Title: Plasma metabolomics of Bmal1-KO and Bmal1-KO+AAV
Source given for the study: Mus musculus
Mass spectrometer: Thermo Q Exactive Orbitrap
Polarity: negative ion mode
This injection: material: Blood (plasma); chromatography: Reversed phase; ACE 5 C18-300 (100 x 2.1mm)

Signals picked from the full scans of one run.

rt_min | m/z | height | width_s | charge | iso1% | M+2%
0.06 | 116.928 | 6.3e7 | 1 | - | - | -
0.06 | 117.928 | 7.1e6 | 1 | - | - | -
0.06 | 114.934 | 3.3e6 | 1 | - | - | -
0.06 | 115.921 | 2.8e6 | 1 | - | - | -
0.06 | 118.926 | 1.7e6 | 1 | - | - | -
0.06 | 830.591 | 3.3e6 | 1 | 1 | 51 | 16
0.08 | 134.865 | 3.0e6 | 1 | - | - | -
0.08 | 132.868 | 2.7e6 | 1 | - | - | -
0.08 | 180.899 | 2.5e6 | 1 | 1 | 3 | 32
0.08 | 160.842 | 2.1e6 | 1 | - | - | -
0.08 | 162.839 | 2.0e6 | 1 | - | - | -
0.08 | 170.871 | 1.9e6 | 1 | - | - | -
0.08 | 136.910 | 1.5e6 | 1 | - | - | -
0.08 | 126.881 | 1.5e6 | 1 | - | - | -
0.08 | 172.868 | 1.3e6 | 1 | - | - | -
0.08 | 136.863 | 9.9e5 | 1 | - | - | -
0.08 | 146.938 | 1.1e7 | 2 | 1 | 2 | 1
0.08 | 190.928 | 1.1e7 | 2 | 1 | 4 | 5
0.08 | 308.863 | 2.1e6 | 1 | 1 | 9 | 10
0.08 | 102.948 | 1.6e6 | 2 | 1 | 1 | 13
0.08 | 336.858 | 1.4e6 | 1 | 1 | 10 | 11
0.08 | 258.915 | 8.8e5 | 2 | 1 | 6 | 14
0.38 | 88.987 | 3.3e6 | 36 | - | - | -
0.52 | 89.024 | 1.7e6 | 36 | - | - | -
0.63 | 91.003 | 2.3e6 | 40 | - | - | -
0.64 | 114.988 | 1.2e6 | 4 | 1 | 12 | 15
0.64 | 288.936 | 7.6e6 | 3 | 1 | 17 | 14
0.64 | 402.916 | 2.1e6 | 3 | 1 | 33 | 31
0.64 | 418.893 | 1.5e6 | 3 | 1 | 20 | 17
0.65 | 304.913 | 2.7e6 | 3 | 1 | 6 | -
0.65 | 130.983 | 2.3e6 | 4 | - | - | -
0.65 | 146.961 | 1.3e6 | 4 | 1 | 2 | -
0.65 | 158.978 | 1.8e7 | 4 | 1 | 13 | 14
0.65 | 174.956 | 1.6e7 | 4 | 1 | 3 | 1
0.65 | 272.958 | 6.5e6 | 3 | 1 | 30 | 28
0.66 | 356.923 | 1.5e6 | 1 | 1 | 19 | 15
0.66 | 242.943 | 4.0e6 | 1 | 1 | 5 | 1
0.66 | 424.910 | 1.2e6 | 1 | 1 | 21 | 17
0.67 | 226.966 | 7.8e6 | 2 | 1 | 15 | 14
0.67 | 310.930 | 2.3e6 | 2 | 1 | 5 | 3
0.67 | 362.940 | 5.6e6 | 2 | 1 | 20 | 15
0.67 | 294.953 | 4.8e6 | 2 | 1 | 18 | 13
0.67 | 378.917 | 2.6e6 | 2 | 1 | 8 | 5
0.67 | 430.927 | 1.5e6 | 2 | 1 | 19 | 14
0.67 | 446.904 | 1.5e6 | 2 | 1 | 11 | -
0.67 | 514.891 | 1.3e6 | 1 | 1 | 13 | -
0.67 | 498.915 | 1.1e6 | 1 | 1 | 19 | 17
0.67 | 582.878 | 1.0e6 | 2 | 1 | 15 | 13
0.67 | 200.965 | 9.7e5 | 2 | 1 | 7 | -
0.69 | 724.871 | 1.0e6 | 2 | 1 | 14 | 5
0.69 | 656.884 | 1.8e6 | 2 | 1 | 13 | 6
0.69 | 740.845 | 1.7e6 | 2 | 1 | 17 | 12
0.70 | 520.909 | 4.9e6 | 2 | 1 | 11 | -
0.70 | 604.870 | 3.9e6 | 2 | 1 | 12 | 12
0.70 | 588.896 | 3.4e6 | 2 | 1 | 11 | -
0.70 | 672.858 | 2.4e6 | 2 | 1 | 14 | 11
0.70 | 808.833 | 1.2e6 | 2 | - | - | -
0.70 | 824.806 | 1.1e6 | 2 | 1 | 19 | 14
0.70 | 248.960 | 3.4e7 | 2 | 1 | 5 | 2
0.70 | 316.947 | 2.3e7 | 3 | 1 | 6 | 2
0.70 | 384.934 | 1.1e7 | 2 | 1 | 7 | 3
0.70 | 452.922 | 8.3e6 | 2 | 1 | 8 | 3
0.70 | 332.921 | 6.4e6 | 2 | 1 | 7 | 8
0.70 | 468.896 | 6.0e6 | 2 | 1 | 8 | 9
0.70 | 264.934 | 5.3e6 | 2 | 1 | 5 | 7
0.70 | 536.883 | 5.2e6 | 2 | 1 | 10 | 10
0.70 | 400.908 | 5.2e6 | 2 | 1 | 7 | 9
0.70 | 484.870 | 2.1e6 | 2 | 1 | 8 | 16
0.70 | 552.857 | 2.0e6 | 2 | 1 | 10 | 20
0.70 | 620.844 | 1.9e6 | 2 | 1 | 11 | 20
0.70 | 688.832 | 1.5e6 | 2 | 1 | 14 | 17
0.70 | 756.819 | 1.4e6 | 2 | 1 | 16 | 17
0.70 | 416.882 | 1.2e6 | 2 | 1 | 7 | 18
0.70 | 348.895 | 1.0e6 | 2 | - | - | -
0.70 | 112.985 | 7.8e7 | 3 | 1 | 2 | -
0.70 | 180.973 | 1.9e7 | 3 | 1 | 4 | 1
0.70 | 128.959 | 2.8e6 | 2 | 1 | 2 | 7
0.70 | 196.947 | 1.1e6 | 2 | - | - | -
0.70 | 96.960 | 1.0e6 | 1 | - | - | -
0.71 | 306.918 | 7.7e6 | 1 | 1 | 5 | 30
0.71 | 374.906 | 3.1e6 | 1 | 1 | 5 | 29
0.71 | 442.893 | 1.9e6 | 1 | - | - | -
0.71 | 458.867 | 1.6e6 | 1 | - | - | -
0.71 | 390.879 | 1.5e6 | 1 | - | - | -
0.71 | 526.854 | 1.3e6 | 1 | - | - | -
0.71 | 510.881 | 1.3e6 | 1 | - | - | -
0.71 | 594.842 | 1.1e6 | 1 | - | - | -
0.71 | 324.889 | 9.0e5 | 1 | - | - | -
0.71 | 238.931 | 1.0e7 | 1 | 1 | 4 | 33
0.71 | 170.944 | 5.4e6 | 1 | 1 | 2 | 32
0.71 | 322.892 | 2.2e6 | 1 | - | - | -
0.71 | 254.905 | 1.9e6 | 1 | - | - | -
0.71 | 364.877 | 1.7e6 | 1 | - | - | -
0.71 | 366.874 | 1.2e6 | 1 | - | - | -
0.71 | 432.864 | 9.4e5 | 1 | - | - | -
0.71 | 448.838 | 9.1e5 | 1 | - | - | -
0.72 | 228.902 | 6.1e6 | 1 | 1 | 3 | 60
0.72 | 296.890 | 5.5e6 | 1 | 1 | 4 | 63
0.72 | 312.864 | 2.0e6 | 1 | - | - | -
0.72 | 314.861 | 1.4e6 | 1 | - | - | -
0.72 | 354.848 | 1.1e6 | 1 | - | - | -
0.72 | 356.845 | 9.9e5 | 1 | - | - | -
0.72 | 380.851 | 9.3e5 | 1 | - | - | -
0.72 | 286.861 | 5.2e6 | 1 | - | - | -
0.72 | 288.858 | 5.1e6 | 1 | - | - | -
0.72 | 290.855 | 1.6e6 | 2 | - | - | -
0.72 | 244.876 | 1.4e6 | 2 | - | - | -
0.72 | 246.873 | 9.7e5 | 2 | - | - | -
0.72 | 102.956 | 3.2e7 | 3 | 1 | 1 | 36
0.72 | 304.832 | 2.4e6 | 2 | - | - | -
0.72 | 302.835 | 2.4e6 | 3 | - | - | -
0.72 | 346.816 | 1.0e6 | 1 | - | - | -
0.72 | 344.819 | 9.4e5 | 1 | - | - | -
0.73 | 278.829 | 7.3e6 | 3 | - | - | -
0.73 | 276.832 | 5.5e6 | 3 | - | - | -
0.73 | 218.874 | 5.1e6 | 3 | - | - | -
0.73 | 220.871 | 5.0e6 | 3 | - | - | -
0.73 | 280.826 | 3.6e6 | 2 | - | - | -
0.73 | 160.915 | 3.5e6 | 3 | - | - | -
0.73 | 162.912 | 2.3e6 | 3 | - | - | -
0.73 | 222.868 | 1.6e6 | 3 | - | - | -
0.73 | 362.790 | 1.0e6 | 3 | - | - | -
0.73 | 336.788 | 1.1e6 | 2 | - | - | -
0.73 | 268.800 | 1.1e7 | 4 | - | - | -
0.73 | 296.800 | 3.0e6 | 3 | - | - | -
0.73 | 354.759 | 1.1e6 | 3 | - | - | -
0.73 | 470.676 | 9.9e5 | 2 | - | - | -
0.73 | 152.883 | 1.1e7 | 6 | - | - | -
0.73 | 210.842 | 7.1e6 | 4 | - | - | -
0.73 | 270.797 | 6.9e6 | 4 | - | - | -
0.73 | 208.845 | 5.5e6 | 4 | - | - | -
0.73 | 292.806 | 4.1e6 | 3 | - | - | -
0.73 | 154.880 | 3.6e6 | 6 | - | - | -
0.73 | 212.839 | 3.4e6 | 4 | - | - | -
0.73 | 272.795 | 2.1e6 | 4 | - | - | -
0.73 | 594.535 | 9.4e5 | 3 | - | - | -
0.74 | 92.927 | 7.7e7 | 4 | - | - | -
0.74 | 94.924 | 5.0e7 | 5 | - | - | -
0.74 | 150.886 | 1.1e7 | 6 | - | - | -
0.74 | 96.922 | 8.3e6 | 4 | - | - | -
0.74 | 286.771 | 7.6e6 | 4 | - | - | -
0.74 | 266.803 | 7.0e6 | 4 | - | - | -
0.74 | 352.762 | 1.5e6 | 3 | - | - | -
0.74 | 486.650 | 1.1e6 | 2 | - | - | -
0.74 | 592.538 | 1.1e6 | 3 | - | - | -
0.74 | 484.653 | 1.0e6 | 2 | - | - | -
0.74 | 468.678 | 9.3e5 | 2 | - | - | -
0.74 | 284.774 | 1.1e7 | 4 | - | - | -
0.74 | 282.777 | 6.8e6 | 4 | - | - | -
0.74 | 294.803 | 5.4e6 | 3 | - | - | -
0.74 | 226.816 | 5.1e6 | 5 | - | - | -
0.74 | 224.819 | 3.7e6 | 5 | - | - | -
0.74 | 302.745 | 3.6e6 | 4 | - | - | -
0.74 | 228.813 | 2.8e6 | 5 | - | - | -
0.74 | 358.707 | 1.5e6 | 4 | - | - | -
0.74 | 304.743 | 1.3e6 | 4 | - | - | -
0.74 | 608.512 | 1.0e6 | 3 | - | - | -
0.74 | 610.509 | 9.4e5 | 3 | - | - | -
0.74 | 492.595 | 8.9e5 | 3 | - | - | -
0.74 | 108.902 | 2.1e7 | 5 | - | - | -
0.74 | 110.899 | 1.6e7 | 5 | - | - | -
0.74 | 300.748 | 4.9e6 | 4 | - | - | -
0.74 | 112.896 | 3.2e6 | 5 | - | - | -
0.74 | 298.751 | 2.9e6 | 4 | - | - | -
0.74 | 288.769 | 2.5e6 | 4 | - | - | -
0.74 | 242.790 | 1.8e6 | 5 | - | - | -
0.74 | 316.722 | 1.2e6 | 3 | - | - | -
0.74 | 240.793 | 1.2e6 | 5 | - | - | -
0.75 | 236.845 | 2.5e6 | 3 | - | - | -
0.75 | 368.735 | 1.1e6 | 2 | - | - | -
0.75 | 318.719 | 9.0e5 | 3 | - | - | -
0.75 | 310.777 | 2.8e6 | 2 | - | - | -
0.75 | 234.847 | 2.5e6 | 3 | - | - | -
0.75 | 308.780 | 1.8e6 | 2 | - | - | -
0.75 | 312.774 | 1.4e6 | 2 | - | - | -
0.75 | 222.049 | 1.4e6 | 1 | - | - | -
0.75 | 191.994 | 1.2e6 | 2 | - | - | -
0.75 | 244.787 | 1.0e6 | 5 | - | - | -
0.75 | 118.931 | 3.3e6 | 3 | - | - | -
0.75 | 120.928 | 1.3e6 | 3 | - | - | -
0.75 | 320.806 | 8.8e5 | 3 | - | - | -
0.76 | 179.056 | 6.2e7 | 1 | 1 | 7 | 1
0.76 | 225.061 | 2.0e7 | 1 | 1 | 8 | 2
0.76 | 89.024 | 1.9e7 | 1 | 1 | 3 | -
0.76 | 154.062 | 1.5e7 | 2 | 1 | 7 | -
0.76 | 161.045 | 1.1e7 | 1 | 1 | 7 | -
0.76 | 119.035 | 9.2e6 | 1 | 1 | 5 | -
0.76 | 113.024 | 9.2e6 | 1 | 1 | 6 | -
0.76 | 101.024 | 8.0e6 | 1 | - | - | -
0.76 | 143.035 | 7.1e6 | 1 | - | - | -
0.76 | 71.013 | 4.0e6 | 1 | - | - | -
0.76 | 131.035 | 3.0e6 | 1 | - | - | -
0.76 | 149.045 | 2.0e6 | 1 | - | - | -
0.76 | 87.008 | 1.6e6 | 1 | - | - | -
0.76 | 88.040 | 1.1e6 | 1 | - | - | -
0.77 | 124.007 | 3.5e7 | 3 | - | - | -
0.77 | 118.051 | 6.3e6 | 1 | - | - | -
0.77 | 402.688 | 1.6e6 | 1 | - | - | -
0.77 | 418.662 | 1.4e6 | 2 | - | - | -
0.77 | 476.621 | 1.4e6 | 3 | - | - | -
0.77 | 360.704 | 1.3e6 | 4 | - | - | -
0.77 | 460.647 | 1.3e6 | 1 | - | - | -
0.77 | 400.691 | 1.2e6 | 1 | - | - | -
0.77 | 474.623 | 1.1e6 | 3 | - | - | -
0.77 | 478.618 | 1.0e6 | 3 | - | - | -
0.77 | 342.733 | 2.1e6 | 2 | - | - | -
0.77 | 416.665 | 1.2e6 | 3 | - | - | -
0.78 | 80.974 | 4.8e6 | 4 | - | - | -
0.78 | 203.020 | 3.4e6 | 3 | - | - | -
0.78 | 344.730 | 1.9e6 | 2 | - | - | -
0.78 | 326.759 | 1.7e6 | 2 | - | - | -
0.78 | 328.756 | 1.4e6 | 1 | - | - | -
0.78 | 126.003 | 1.3e6 | 3 | - | - | -
0.78 | 145.062 | 1.6e7 | 3 | 1 | 6 | -
0.78 | 357.838 | 1.2e6 | 1 | - | - | -
0.78 | 340.735 | 1.1e6 | 4 | - | - | -
0.78 | 299.880 | 9.9e5 | 2 | - | - | -
0.78 | 371.815 | 9.2e5 | 2 | - | - | -
0.78 | 181.966 | 9.9e6 | 2 | - | - | -
0.78 | 168.857 | 5.8e6 | 4 | - | - | -
0.78 | 166.860 | 5.7e6 | 4 | - | - | -
0.78 | 183.962 | 3.5e6 | 2 | - | - | -
0.78 | 170.855 | 2.3e6 | 4 | - | - | -
0.78 | 239.924 | 1.9e6 | 2 | - | - | -
0.78 | 297.882 | 1.2e6 | 1 | - | - | -
0.78 | 373.813 | 1.2e6 | 2 | - | - | -
0.78 | 205.017 | 1.1e6 | 3 | - | - | -
0.78 | 304.070 | 1.1e6 | 2 | - | - | -
0.79 | 184.831 | 1.5e6 | 3 | - | - | -
0.79 | 325.124 | 1.3e6 | 3 | - | - | -
0.79 | 241.921 | 1.2e6 | 2 | - | - | -
0.79 | 197.940 | 1.8e6 | 2 | - | - | -
0.79 | 182.834 | 1.5e6 | 3 | - | - | -
0.79 | 117.019 | 9.5e5 | 3 | - | - | -
0.79 | 215.032 | 1.1e9 | 4 | 1 | 7 | 33
0.79 | 132.030 | 7.9e6 | 2 | 1 | 4 | -
0.79 | 195.051 | 7.2e6 | 3 | 1 | 7 | -
0.79 | 177.040 | 3.0e6 | 3 | 1 | 5 | -
0.79 | 175.024 | 2.0e6 | 3 | - | - | -
0.79 | 189.989 | 1.7e6 | 2 | - | - | -
0.79 | 247.022 | 1.5e6 | 3 | - | - | -
0.79 | 211.971 | 1.2e6 | 2 | - | - | -
0.79 | 221.029 | 1.2e6 | 2 | - | - | -
0.79 | 241.029 | 9.5e5 | 3 | - | - | -
0.79 | 199.936 | 9.3e5 | 2 | - | - | -
0.79 | 213.017 | 7.1e6 | 4 | - | - | -
0.79 | 223.045 | 5.3e6 | 3 | 1 | 8 | -
0.79 | 193.035 | 3.2e6 | 2 | - | - | -
0.79 | 155.011 | 1.3e6 | 2 | - | - | -
0.79 | 87.008 | 1.1e6 | 6 | - | - | -
0.79 | 159.030 | 1.1e6 | 4 | - | - | -
0.80 | 260.979 | 3.6e6 | 4 | 1 | 9 | -
0.80 | 258.982 | 2.6e6 | 4 | - | - | -
0.80 | 82.971 | 2.1e6 | 4 | - | - | -
0.80 | 147.030 | 1.3e6 | 4 | - | - | -
0.80 | 124.991 | 8.4e6 | 3 | - | - | -
0.80 | 197.022 | 2.4e6 | 2 | - | - | -
0.80 | 80.916 | 1.3e6 | 4 | - | - | -
0.80 | 78.918 | 1.2e6 | 4 | - | - | -
0.81 | 367.104 | 1.8e7 | 3 | 1 | 13 | 3
0.81 | 366.108 | 4.4e6 | 3 | - | - | -
0.81 | 152.996 | 2.2e6 | 4 | - | - | -
0.81 | 214.698 | 1.1e6 | 1 | - | - | -
0.81 | 337.124 | 8.7e5 | 3 | - | - | -
0.81 | 214.710 | 1.6e6 | 1 | - | - | -
0.82 | 165.040 | 3.1e6 | 4 | 1 | 4 | -
0.82 | 163.024 | 2.1e6 | 5 | - | - | -
0.82 | 242.051 | 1.6e6 | 3 | - | - | -
0.82 | 199.969 | 9.3e5 | 4 | - | - | -
0.82 | 257.054 | 1.4e6 | 2 | - | - | -
0.82 | 146.046 | 2.6e6 | 3 | 1 | 4 | -
0.82 | 157.061 | 1.5e6 | 3 | - | - | -
0.83 | 292.072 | 3.8e6 | 3 | 1 | 10 | 37
0.83 | 88.987 | 1.9e6 | 2 | - | - | -
0.83 | 91.003 | 1.4e6 | 1 | - | - | -
0.83 | 203.067 | 4.2e7 | 4 | 1 | 8 | 1
0.83 | 242.079 | 1.8e6 | 3 | 1 | 10 | -
0.83 | 139.984 | 1.5e6 | 2 | - | - | -
0.84 | 174.088 | 1.6e7 | 3 | 1 | 7 | 1
0.84 | 131.082 | 2.7e6 | 3 | 1 | 6 | -
0.84 | 232.046 | 2.3e6 | 3 | 1 | 8 | 34
0.84 | 210.065 | 2.0e6 | 3 | 1 | 8 | 36
0.84 | 256.059 | 1.5e6 | 6 | - | - | -
0.84 | 119.947 | 1.2e6 | 3 | - | - | -
0.84 | 135.030 | 1.5e7 | 3 | 1 | 5 | 1
0.84 | 185.022 | 1.4e6 | 3 | - | - | -
0.84 | 283.007 | 1.1e6 | 4 | 1 | 9 | 33
0.84 | 225.049 | 1.0e6 | 4 | 1 | 10 | -
0.84 | 233.077 | 9.2e5 | 4 | - | - | -
0.85 | 261.026 | 1.9e6 | 4 | - | - | -
0.85 | 196.986 | 1.5e6 | 3 | 1 | 7 | 38
0.86 | 126.905 | 3.9e7 | 3 | - | - | -
0.86 | 214.997 | 7.4e6 | 3 | - | - | -
0.86 | 161.009 | 4.4e6 | 3 | 1 | 7 | -
0.86 | 216.993 | 2.3e6 | 3 | 1 | 6 | -
0.86 | 142.998 | 1.3e6 | 3 | 1 | 7 | -
0.86 | 99.008 | 9.7e5 | 3 | - | - | -
0.86 | 100.004 | 9.6e5 | 4 | - | - | -
0.86 | 306.968 | 9.5e5 | 2 | - | - | -
0.86 | 197.808 | 9.0e5 | 5 | - | - | -
0.87 | 114.031 | 1.6e6 | 3 | 1 | 2 | -
0.87 | 171.077 | 1.6e6 | 3 | 1 | 8 | -
0.87 | 160.842 | 9.3e5 | 3 | - | - | -
0.88 | 157.036 | 6.4e7 | 3 | 1 | 4 | 1
0.88 | 193.013 | 6.8e6 | 3 | 1 | 4 | 32
0.88 | 159.077 | 2.7e6 | 3 | 1 | 6 | -
0.88 | 272.953 | 1.0e6 | 3 | 1 | 4 | 75
0.88 | 288.927 | 8.8e5 | 3 | - | - | -
0.88 | 129.019 | 6.9e6 | 3 | - | - | -
0.88 | 91.003 | 1.7e6 | 3 | - | - | -
0.89 | 191.019 | 1.0e7 | 3 | 1 | 7 | -
0.90 | 199.038 | 5.1e7 | 3 | 1 | 7 | 33
0.90 | 209.066 | 4.6e6 | 3 | 1 | 7 | 3
0.90 | 283.054 | 9.9e5 | 5 | - | - | -
0.90 | 105.019 | 6.6e6 | 3 | 1 | 4 | 1
0.93 | 393.005 | 1.3e6 | 2 | 1 | 11 | 33
0.93 | 408.979 | 1.1e6 | 2 | 1 | 13 | 40
0.93 | 335.047 | 5.8e6 | 2 | 1 | 10 | 3
0.93 | 351.020 | 2.7e6 | 2 | 1 | 11 | 8
0.93 | 75.008 | 2.0e6 | 3 | 1 | 3 | -
0.94 | 269.054 | 2.2e6 | 2 | 1 | 9 | 31
0.94 | 149.045 | 4.2e6 | 5 | 1 | 6 | -
0.95 | 203.067 | 6.3e6 | 3 | - | - | -
0.95 | 295.007 | 1.0e6 | 2 | 1 | 9 | 34
0.95 | 313.065 | 2.2e7 | 13 | 1 | 10 | -
0.95 | 217.082 | 1.3e7 | 3 | 1 | 9 | 1
0.95 | 261.072 | 6.3e6 | 7 | 1 | 10 | 3
0.95 | 329.038 | 5.1e6 | 14 | 1 | 14 | -
0.95 | 627.137 | 2.3e6 | 12 | - | - | -
0.95 | 253.022 | 1.5e6 | 5 | 1 | 11 | -
0.95 | 643.110 | 1.4e6 | 12 | 1 | 27 | 15
0.95 | 567.094 | 1.5e6 | 4 | - | - | -
0.95 | 273.025 | 9.2e5 | 4 | 1 | 17 | 38
0.95 | 91.003 | 2.2e6 | 6 | - | - | -
0.96 | 237.049 | 7.6e6 | 4 | 1 | 9 | -
0.96 | 207.014 | 1.4e6 | 6 | - | - | -
0.96 | 475.105 | 1.2e6 | 2 | 1 | 20 | -
0.96 | 551.120 | 2.4e6 | 4 | - | - | -
0.96 | 247.093 | 1.6e6 | 9 | - | - | -
0.96 | 491.079 | 9.3e5 | 2 | 1 | 16 | -
0.97 | 215.067 | 1.9e8 | 3 | 1 | 9 | 1
0.97 | 453.123 | 5.0e6 | 2 | 1 | 18 | 6
0.97 | 529.139 | 3.1e6 | 4 | 1 | 22 | -
0.97 | 469.097 | 1.5e6 | 3 | 1 | 24 | -
0.97 | 431.141 | 3.6e6 | 3 | 1 | 17 | -
0.97 | 130.062 | 2.0e6 | 3 | 1 | 4 | -
0.98 | 315.041 | 1.2e7 | 4 | 1 | 12 | 3
0.98 | 343.994 | 9.3e6 | 3 | 1 | 15 | 2
0.98 | 88.040 | 1.3e6 | 4 | - | - | -
0.99 | 291.083 | 6.2e8 | 7 | 1 | 11 | 2
0.99 | 201.088 | 1.4e6 | 6 | - | - | -
0.99 | 273.073 | 1.0e6 | 7 | - | - | -
0.99 | 291.596 | 9.2e5 | 1 | - | - | -
0.99 | 583.173 | 2.4e6 | 7 | 1 | 25 | 8
0.99 | 91.003 | 2.4e6 | 1 | - | - | -
1.00 | 389.050 | 1.8e6 | 9 | 1 | 15 | -
1.01 | 91.003 | 2.3e6 | 1 | - | - | -
1.01 | 335.047 | 7.9e6 | 5 | 1 | 12 | 2
1.02 | 352.996 | 1.3e6 | 4 | 1 | 13 | 60
1.02 | 132.030 | 4.6e6 | 3 | 1 | 4 | -
1.02 | 152.986 | 1.5e6 | 3 | - | - | -
1.03 | 163.025 | 1.5e6 | 6 | - | - | -
1.03 | 452.187 | 1.3e6 | 3 | - | - | -
1.03 | 210.991 | 1.2e6 | 4 | - | - | -
1.03 | 119.035 | 2.5e7 | 3 | 1 | 4 | -
1.03 | 92.927 | 6.4e6 | 1 | - | - | -
1.03 | 226.996 | 4.6e6 | 2 | 1 | 7 | 32
1.03 | 94.925 | 4.4e6 | 1 | - | - | -
1.03 | 155.046 | 1.1e6 | 3 | - | - | -
1.03 | 108.902 | 9.4e5 | 1 | - | - | -
1.03 | 208.986 | 8.9e5 | 1 | - | - | -
1.04 | 171.077 | 9.3e5 | 3 | 1 | 5 | -
1.05 | 166.018 | 1.6e7 | 3 | 1 | 4 | 4
1.05 | 605.155 | 1.0e7 | 10 | 1 | 24 | 6
1.05 | 458.108 | 4.7e6 | 2 | 1 | 17 | -
1.05 | 919.226 | 1.1e6 | 7 | - | - | -
1.06 | 621.129 | 2.6e6 | 10 | - | - | -
1.06 | 87.008 | 1.3e7 | 6 | 1 | 3 | 1
1.07 | 102.019 | 5.1e6 | 3 | 1 | 4 | -
1.07 | 173.093 | 1.4e6 | 4 | 1 | 11 | -
1.09 | 196.028 | 2.4e6 | 3 | 1 | 6 | 5
1.10 | 351.020 | 1.4e6 | 7 | 1 | 12 | 8
1.11 | 173.056 | 1.0e6 | 3 | 1 | 9 | -
1.15 | 133.014 | 5.2e7 | 5 | 1 | 5 | 1
1.15 | 115.003 | 7.4e6 | 5 | 1 | 5 | 1
1.15 | 190.973 | 1.1e6 | 3 | - | - | -
1.19 | 146.046 | 2.9e6 | 3 | 1 | 5 | 1
1.19 | 160.025 | 5.7e7 | 5 | 1 | 6 | 1
1.19 | 116.035 | 4.3e6 | 5 | 1 | 4 | -
1.19 | 91.003 | 2.4e6 | 16 | - | - | -
1.19 | 124.991 | 1.1e6 | 3 | 1 | 4 | 5
1.19 | 196.072 | 9.9e5 | 3 | 1 | 11 | -
1.20 | 184.059 | 1.1e6 | 4 | - | - | -
1.20 | 229.083 | 8.8e5 | 5 | 1 | 10 | -
1.21 | 191.019 | 3.5e6 | 3 | 1 | 7 | 1
1.21 | 125.018 | 7.7e6 | 3 | 1 | 5 | 4
1.21 | 228.081 | 6.7e6 | 3 | - | - | -
1.21 | 264.057 | 2.8e6 | 3 | 1 | 9 | 35
1.21 | 169.007 | 1.6e6 | 3 | 1 | 7 | -
1.22 | 116.071 | 4.2e6 | 4 | - | - | -
